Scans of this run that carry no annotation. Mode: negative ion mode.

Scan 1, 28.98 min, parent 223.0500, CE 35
mz,intensity
129.0256,13
163.0205,3
179.1152,3
186.9462,2
188.9547,4
203.0888,2
205.0673,3
206.0636,100

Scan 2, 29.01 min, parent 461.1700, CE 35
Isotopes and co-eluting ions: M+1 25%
mz,intensity
135.0907,20
142.9504,5
163.0493,10
251.1496,13
258.9641,2
315.2957,100
329.2088,9
331.3914,8
339.1891,5
365.3408,6
370.3049,7
373.1819,6
377.2248,4
380.9809,12
415.0954,26
417.2953,15
419.1268,9
425.1739,6
426.0598,8
442.2340,24
443.1813,50
444.1842,6
451.8000,14

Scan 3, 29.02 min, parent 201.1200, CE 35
mz,intensity
86.9409,4
88.9948,4
130.0425,67
157.0903,100
183.0588,6

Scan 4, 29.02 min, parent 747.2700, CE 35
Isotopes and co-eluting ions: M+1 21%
mz,intensity
449.4282,2
485.2721,7
582.1646,2
583.1846,3
600.3550,3
618.3806,4
654.9059,2
710.5872,8
711.4305,5
729.3235,100

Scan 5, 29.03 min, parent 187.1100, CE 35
mz,intensity
73.0143,2
130.0707,100
143.1029,41
168.9407,2

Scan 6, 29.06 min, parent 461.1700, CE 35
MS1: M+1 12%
mz,intensity
131.1198,6
134.9920,62
145.0081,10
153.1306,12
163.1148,26
166.8589,6
195.2014,9
205.2412,17
234.9313,4
315.1446,100
329.1351,9
346.7793,6
371.0994,5
373.8425,5
381.3409,25
386.8715,7
392.9273,15
401.3418,9
414.8090,28
415.4832,26
416.2871,12
422.9582,30
430.8965,6
433.0361,6
434.3350,4
438.4915,15
442.2925,18
443.2844,49

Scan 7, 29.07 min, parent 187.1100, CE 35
mz,intensity
72.9419,3
124.8997,2
130.1098,100
143.0651,34
155.0642,3
168.8014,3

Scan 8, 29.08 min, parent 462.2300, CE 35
mz,intensity
135.0805,18
153.0012,100
159.8297,5
192.9809,38
205.2173,6
222.2708,12
250.1210,21
254.1418,12
297.8535,11
298.9825,12
315.1705,21
316.2852,37
317.1795,6
347.3745,41
364.1475,7
372.2500,27
378.7142,14
385.2079,24
389.9387,18
402.3032,22
403.3848,45
415.8661,7
417.9352,15
425.8488,34
437.3112,12
444.0266,12
445.2355,21
453.2408,18

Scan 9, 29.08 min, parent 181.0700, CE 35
mz,intensity
70.9217,19
72.9990,5
86.9712,3
88.9425,79
100.8880,98
103.0501,4
106.8740,7
112.9087,31
114.0381,3
118.9764,48
120.9065,2
130.8708,23
136.8429,15
142.9700,13
148.9166,12
160.8985,20
163.0766,100

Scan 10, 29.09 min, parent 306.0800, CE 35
mz,intensity
127.8392,11
143.0922,17
166.1565,2
178.8372,8
180.0273,2
186.1310,2
202.0069,3
209.9296,3
222.0086,4
243.8893,2
254.1523,73
261.9788,5
267.9701,5
270.2269,8
272.1779,100
288.1365,54

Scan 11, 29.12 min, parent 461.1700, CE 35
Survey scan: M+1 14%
mz,intensity
134.8644,67
136.0174,9
162.9323,41
193.1604,5
205.1824,36
208.2491,5
221.1193,4
225.0637,12
247.0408,6
258.9799,15
283.9355,31
285.0797,14
315.1860,100
323.2311,8
338.1733,9
344.8910,13
363.2513,8
365.2984,19
369.3089,21
371.1800,18
395.2546,7
399.2381,26
405.2468,25
415.1839,7
417.3699,32
425.3856,7
442.4809,73
443.2498,31

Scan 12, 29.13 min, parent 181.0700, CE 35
mz,intensity
70.9022,13
72.9094,19
82.0314,5
83.1029,2
85.0226,14
86.8800,5
88.9309,39
96.9576,9
100.9410,84
106.8941,2
112.8796,18
114.9936,12
117.0713,3
118.9366,52
120.9609,3
130.9586,28
135.1236,4
136.9875,18
143.0350,19
148.8910,23
152.9906,3
160.9542,13
163.0338,100

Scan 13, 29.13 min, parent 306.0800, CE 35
mz,intensity
127.9698,3
142.9964,12
146.1001,4
159.9772,10
162.1307,2
177.0273,11
178.9517,6
188.8587,3
197.1464,2
210.1605,6
213.0743,3
217.9310,4
219.1605,4
254.1965,65
261.9731,2
269.8966,9
272.1160,100
287.9893,64

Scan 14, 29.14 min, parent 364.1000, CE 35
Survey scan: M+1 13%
mz,intensity
205.8560,3
223.0386,87
227.7756,14
231.9597,13
245.1294,7
253.7881,6
257.0171,3
267.1656,3
268.2188,10
274.2794,5
275.2604,9
275.9933,2
279.0067,11
286.2469,7
292.1758,3
301.9926,10
303.2574,4
307.2633,4
317.9467,3
320.1220,100
325.9138,10
327.9772,9
329.1956,6
346.1115,47
347.1184,8

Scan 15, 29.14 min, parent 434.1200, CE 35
mz,intensity
142.9816,2
211.0012,2
268.1089,2
272.3338,4
288.2718,3
306.1790,100
361.0699,4
370.2824,3
387.9569,3
389.4403,2
390.1199,3
416.2666,3

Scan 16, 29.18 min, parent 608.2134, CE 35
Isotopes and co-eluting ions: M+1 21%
mz,intensity
210.1669,15
253.8902,16
272.1682,12
306.3288,3
335.2494,73
379.0942,4
391.2303,12
444.1127,3
447.1624,4
453.3705,23
462.4205,7
471.2711,7
479.2859,36
480.5555,6
491.8980,8
511.9847,6
530.9460,5
532.4443,3
545.2039,3
546.3044,5
552.1633,7
560.4455,3
577.3825,100
578.4767,57
582.3494,5
589.3814,23
590.3536,59
591.3839,3

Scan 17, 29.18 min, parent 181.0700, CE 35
mz,intensity
58.8881,9
71.0219,16
72.9294,9
84.9827,9
86.9768,7
88.8751,46
100.9501,100
113.0349,23
118.9986,62
120.8342,6
125.0504,5
130.9778,35
136.8835,4
142.9725,11
148.9414,20
161.1412,16
162.9727,72

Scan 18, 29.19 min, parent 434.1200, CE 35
mz,intensity
254.1436,3
272.2063,3
296.2305,3
306.1108,100
309.1243,3
317.2710,2
388.0018,4
388.7948,3
397.9944,5
415.3349,8
416.2155,4

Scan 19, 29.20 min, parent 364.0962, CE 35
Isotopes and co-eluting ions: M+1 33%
mz,intensity
182.0084,9
197.9936,7
205.9109,13
212.0738,5
219.9742,11
223.0572,97
235.1279,14
240.2202,23
246.0627,6
269.1000,8
272.0210,6
275.9975,4
289.2256,7
303.2673,6
304.0974,4
305.0313,15
306.3189,5
310.3000,9
312.0526,8
318.1073,14
320.2745,100
321.2983,8
325.9903,8
327.8622,16
330.1975,8
345.0844,8
346.0298,81
347.2324,10

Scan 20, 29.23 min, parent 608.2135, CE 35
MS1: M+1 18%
mz,intensity
197.0647,5
254.1089,12
272.0762,11
287.9838,3
335.1929,88
365.3141,6
404.1616,3
428.1352,9
435.1223,11
447.4651,9
453.1248,10
471.4283,11
479.1313,20
497.3931,3
512.1301,4
518.2299,6
547.0281,7
550.3189,3
558.1213,7
562.1110,3
564.3048,8
577.4906,83
578.4780,19
589.6664,50
590.4393,100
591.3610,7
598.2910,7
599.6579,5

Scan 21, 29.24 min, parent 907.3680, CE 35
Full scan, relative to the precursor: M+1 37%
mz,intensity
574.5296,2
792.5008,4
872.3820,32
889.3647,100
889.9965,9

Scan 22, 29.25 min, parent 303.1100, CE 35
mz,intensity
154.1183,8
208.1318,100
257.2578,3
285.0278,5

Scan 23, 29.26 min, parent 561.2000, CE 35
mz,intensity
209.0885,6
215.0337,10
295.1155,19
324.2702,11
333.2142,12
350.3260,19
357.4016,7
385.2178,8
425.4258,8
429.4170,5
432.3802,5
454.3480,8
461.3978,13
462.4709,43
471.2009,16
481.4977,42
482.9275,9
485.2612,13
498.4323,10
500.8872,23
508.3403,16
509.3773,6
515.4641,33
517.3045,15
525.3554,29
542.6543,71
543.3724,100
552.5626,5

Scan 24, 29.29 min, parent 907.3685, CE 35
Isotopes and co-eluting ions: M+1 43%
mz,intensity
792.4068,3
872.3370,23
889.3662,100
890.5240,3

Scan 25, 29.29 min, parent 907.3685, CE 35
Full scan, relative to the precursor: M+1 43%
mz,intensity
785.3555,3
793.5012,5
860.4634,4
872.3334,4
873.4250,20
889.3331,26
890.3868,100
891.3256,4

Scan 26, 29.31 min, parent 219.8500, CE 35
mz,intensity
87.9202,3
90.0738,2
159.0246,3
159.9577,5
167.8573,4
173.0307,33
174.1079,3
175.0081,14
176.0874,7
177.1135,3
185.9726,8
190.1225,4
201.1149,14
201.9384,100
203.8921,2

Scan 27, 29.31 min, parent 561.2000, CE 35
mz,intensity
203.0873,12
209.0458,7
222.9513,9
272.3202,13
283.8021,11
306.0580,8
314.9685,6
350.1300,27
372.4055,23
374.1134,28
405.1301,6
419.0183,10
431.4470,15
441.3690,25
444.9483,38
447.0773,22
457.2758,13
462.2787,21
473.8980,9
479.0338,15
485.3189,7
489.1158,22
515.0308,25
516.1912,21
517.2810,8
525.0073,24
542.5685,77
543.3984,100

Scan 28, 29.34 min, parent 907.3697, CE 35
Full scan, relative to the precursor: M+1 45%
mz,intensity
792.4389,3
802.3496,3
871.7270,2
872.4561,12
889.3621,100
890.4305,3

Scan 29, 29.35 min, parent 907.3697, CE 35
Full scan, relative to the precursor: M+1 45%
mz,intensity
792.8162,2
873.3697,18
889.4569,16
890.3871,100
891.3362,2

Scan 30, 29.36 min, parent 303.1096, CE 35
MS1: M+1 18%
mz,intensity
153.9470,6
208.0363,100
243.1395,2
285.0744,5

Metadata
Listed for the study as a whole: food metagenome, blank sample
Acquired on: LTQ-FT (Thermo Fisher Scientific)
This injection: organism: food metagenome; food: Pork sausage Vienna
Project: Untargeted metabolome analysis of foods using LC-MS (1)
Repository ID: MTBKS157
